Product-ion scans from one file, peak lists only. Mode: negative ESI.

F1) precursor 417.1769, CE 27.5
        mz    rel_int
=====================
    59.013       1000
    71.013        327
   357.156        268
    89.023        262
   101.023        201
   161.045        189
   113.023        132
   119.034        108
    85.028         87
   179.055         79
   177.092         53
   125.023         45
   143.034         39
    73.028         38

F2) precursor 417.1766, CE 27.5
        mz    rel_int
=====================
    59.013       1000
   195.102        212
   151.112         98
    71.012         49
   211.076         43
   101.023         31

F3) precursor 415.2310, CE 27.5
        mz    rel_int
=====================
   337.217       1000
    77.005        743
   415.231        140
   338.220        135
    74.990         70

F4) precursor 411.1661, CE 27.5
        mz    rel_int
=====================
   205.123       1000
   161.133        485
    59.012        473
    71.013        373
   249.113        347
   187.112        269
    89.023        246
   113.023        205
   229.123        191
   101.023        170
    85.028        107
   119.034         92
   206.127         59
   179.055         48
   250.116         47
    95.013         45
   185.133         45
   247.134         44
   162.136         38
    83.049         36
   147.117         35

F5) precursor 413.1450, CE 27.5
        mz    rel_int
=====================
   119.049       1000
    89.023        576
    71.013        441
    59.012        421
   125.023        306
   233.066        260
   293.088        252
    99.008        104
   101.023        103
    97.028         89
   149.045         79
   191.055         63
   131.034         59
    73.028         52
   113.023         52
    85.028         47
   115.039         45
    69.033         40
   120.052         37
    83.012         31

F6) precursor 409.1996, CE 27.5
        mz    rel_int
=====================
    96.959       1000
    59.012        728
   191.055        531
   173.045        479
   263.019        405
   163.039        398
   119.049        377
    85.028        339
   212.774        298
   219.029        267
    71.012        253
   179.155        245
   217.854        245
    57.008        239
   116.926        225

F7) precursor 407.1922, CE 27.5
        mz    rel_int
=====================
    59.013       1000
   347.171        165
   123.044         90
   245.082         66
    71.013         37

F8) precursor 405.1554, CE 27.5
        mz    rel_int
=====================
   149.023       1000
   357.134        680
   150.031        304
   165.055        263
   342.110        190
   195.065        186
   164.047        157
   121.028        125
   358.138         91
   343.117         68
   122.036         41
   325.107         40
    93.033         33

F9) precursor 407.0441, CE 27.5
        mz    rel_int
=====================
   167.016       1000
   151.003        431
   319.028        424
   255.033        198
   407.043        150
   150.031        127
   165.055        123
   195.065         78
   107.013         75
   168.020         52
    65.002         50
   192.996         45
   281.013         42
   320.032         38
   149.024         31

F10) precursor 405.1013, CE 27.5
        mz    rel_int
=====================
   191.055       1000
   405.101        121
    85.028         41
   192.059         41

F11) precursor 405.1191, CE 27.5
        mz    rel_int
=====================
   135.008       1000
   153.018        848
    91.018        431
   109.028        288
   297.062        136
   243.066        117
   405.118         98
   137.023         40
   108.021         38
   154.022         32

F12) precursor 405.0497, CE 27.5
        mz    rel_int
=====================
   119.049       1000
   241.002        799
   163.039        796
    96.959        225
   405.050        121
   120.052         44
   164.043         36
    79.956         32
   242.005         32

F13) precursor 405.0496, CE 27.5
        mz    rel_int
=====================
   119.049       1000
   163.039        868
   241.002        863
    96.959        257
   405.049        112
   164.042         51
   120.052         48
   242.005         36

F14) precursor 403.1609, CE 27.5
        mz    rel_int
=====================
   241.108       1000
    59.012        942
   197.118        606
    71.012        124
   181.086        117
    89.023         83
   242.111         76
   161.097         56
   223.097         54
   137.096         53
   403.157         47
   113.023         44
   179.107         44
   198.121         36
    85.028         35
   101.023         33

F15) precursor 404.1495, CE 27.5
        mz    rel_int
=====================
   306.076       1000
   143.045        778
   128.034        531
   272.089        413
   160.006        237
   254.078        235
    74.023        219
    99.055        193
   179.045        136
   210.088        131
    58.028        125
   288.065        118
   177.033         89
    86.023         82
    87.055         81
   141.066         60
   135.055         59
   146.045         57
   307.080         56
   167.045         49
   153.066         48
   127.050         39

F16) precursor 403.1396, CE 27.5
        mz    rel_int
=====================
   305.067       1000
   125.023        790
   403.140        429
   137.023        267
   139.039        224
   167.034        224
   165.018        216
   219.066        212
   179.034        189
   109.028        172
   359.113        167
   221.045        121
   306.071         85
   164.011         64
    59.012         63
   191.071         60
   123.008         59
   179.071         57
   177.055         50
   261.077         50
    57.033         48
    97.028         48

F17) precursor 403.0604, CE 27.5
        mz    rel_int
=====================
   136.039       1000
   403.060        596
   323.104        554
   150.055        330
   279.114        290
    93.033        204
   118.029        150
   237.034        115
   194.045        111
   203.082         97
   116.049         95
   157.076         75
   159.092         62
   324.107         57
   142.065         54
   137.043         40
   283.040         40
    79.956         32

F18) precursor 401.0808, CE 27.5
        mz    rel_int
=====================
   160.039       1000
   401.081        753
   192.066        323
   116.049        216
    79.956        185
   121.028        180
   161.043         62
   313.072         55
   321.124         40
   132.045         31

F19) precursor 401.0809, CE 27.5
        mz    rel_int
=====================
   160.039       1000
   401.081        815
   192.066        313
   121.028        194
   116.049        182
    79.956        181
   313.071         66
   161.043         54
   321.124         42

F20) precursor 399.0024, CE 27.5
        mz    rel_int
=====================
   193.013       1000
   399.002        551
   125.023        464
   175.003        245
   151.003        203
   178.998        183
   153.018        156
   319.045        143
   191.034        127
   165.018        113
   301.036        110
   215.035         84
   167.034         82
   137.023         79
   257.045         77
    57.033         56
   107.012         49
   139.039         45
   246.991         45
   194.017         44
    83.012         43
   147.008         42

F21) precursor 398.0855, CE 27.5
        mz    rel_int
=====================
   313.108       1000
   271.097        637
    59.013        162
   173.060        138
   314.112        119
   141.055        117
   171.044        102
   139.003         88
    61.987         70
   398.085         65
   272.101         62
   139.039         53
   113.060         52
   111.008         42
   269.119         40
   270.089         35

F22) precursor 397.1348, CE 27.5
        mz    rel_int
=====================
    59.012       1000
    71.012        873
    89.023        682
   101.023        679
   397.132        444
   113.023        322
   382.142        318
   119.034        256
   125.023        247
   235.082        223
    85.028        202
   367.118        200
    73.028        192
    97.028        191
    87.007        187
   161.045        142
   297.113         96
    83.013         95
   143.034         94
    72.992         93
   281.081         81
    99.007         74

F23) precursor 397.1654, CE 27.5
        mz    rel_int
=====================
   397.170       1000
   382.142        430
    59.012        365
    71.013        362
   367.118        347
    89.023        261
   101.023        255
   297.113        205
   281.082        139
   113.023        110
   309.076        109
   352.094        105
   235.082         96
   119.034         90
   125.023         89
    97.028         83
    85.028         82
   339.123         81
    73.028         75
    87.007         62
   337.072         60
   293.083         58

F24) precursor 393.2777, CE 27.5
        mz    rel_int
=====================
    69.511       1000
   116.567        157
   184.829        157
   228.936        146
   242.324        143
   235.297        136
   213.520        132
    72.424        129
    53.812        118

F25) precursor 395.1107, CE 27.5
        mz    rel_int
=====================
   313.108       1000
   271.097        653
    59.012        195
   173.060        140
   141.055        120
   171.044        115
   314.111        114
   139.003         98
   272.101         74
   139.039         57
   111.008         50
   113.060         48
   269.118         37
   270.090         35

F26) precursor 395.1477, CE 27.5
        mz    rel_int
=====================
    59.012       1000
    96.959        443
   335.207        370
   315.014        355
   299.993        289
   310.706        272
   217.793        252
    72.923        248

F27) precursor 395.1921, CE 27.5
        mz    rel_int
=====================
   263.150       1000
   395.192        802
   101.023        611
    71.012        539
    73.028        337
    85.028        308
    59.013        286
   113.023        226
   299.991        226
   315.014        182
   161.045        166
    83.012        144
    99.007        122
    89.023        103
   264.153         67
    55.018         48
    57.033         44
   125.024         44
    87.007         38
    72.992         37
   159.029         33
    95.012         32

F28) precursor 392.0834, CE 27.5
        mz    rel_int
=====================
    61.987       1000
   167.034        321
   329.088        156
   191.034        103
   123.044         78
   209.045         35
    59.012         33

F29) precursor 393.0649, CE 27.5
        mz    rel_int
=====================
   271.061       1000
   151.003        596
   119.049        414
   120.995        309
   107.013        142
    65.002         98
   272.064         91
    59.012         57
    83.013         57
   177.018         44
    93.034         42
   169.013         39
   125.023         38
   187.039         36
    63.023         33

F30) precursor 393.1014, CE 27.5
        mz    rel_int
=====================
    96.959       1000
   295.134        630
   393.101        153
   296.137         64
   313.144         53

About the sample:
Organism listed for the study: Morella rubra
MS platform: Q Exactive
Project: Reference metabolome of Morella rubra, several tissues, redundant spectra removed
